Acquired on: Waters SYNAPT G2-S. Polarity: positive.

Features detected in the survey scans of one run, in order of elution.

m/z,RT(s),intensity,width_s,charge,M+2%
473.203,185,3.8e2,4,-,-
465.073,186,5.1e3,4,-,-
464.065,186,5.1e3,4,-,-
212.090,186,2.9e3,4,-,-
244.029,186,2.6e3,5,1,-
485.242,186,2.3e3,4,-,-
783.115,186,2.1e3,4,-,-
149.060,186,2.1e3,5,-,-
319.060,186,1.9e3,4,-,-
547.069,186,1.7e3,4,-,-
411.154,186,1.6e3,4,-,-
613.759,186,1.3e3,5,-,-
246.043,186,9.4e2,4,-,-
232.055,186,7.4e2,4,-,-
290.069,186,6.4e2,4,-,-
215.003,186,6.0e2,4,-,-
187.008,186,5.0e2,4,-,-
395.204,186,4.9e2,4,-,-
199.076,186,4.5e2,7,-,-
293.021,186,4.2e2,7,-,-
277.047,187,3.5e3,7,1,-
413.214,187,3.5e3,5,1,-
379.099,187,2.1e3,4,-,-
235.133,187,1.6e3,13,1,-
181.086,187,1.4e3,5,-,-
250.045,187,1.0e3,4,-,-
471.085,187,9.8e2,7,-,-
289.075,187,6.8e2,4,-,-
113.986,187,6.5e2,5,-,-
455.186,187,5.6e2,6,-,-
309.168,187,4.2e2,10,-,-
273.075,188,3.8e3,4,-,-
302.195,188,9.3e2,4,-,-
257.081,188,4.6e2,17,-,-
339.018,188,4.3e2,13,-,-
299.056,188,3.8e2,7,-,-
192.102,189,4.9e3,4,-,-
335.022,189,4.7e3,23,1,9
255.134,189,4.2e3,4,-,-
237.123,189,3.3e3,4,-,-
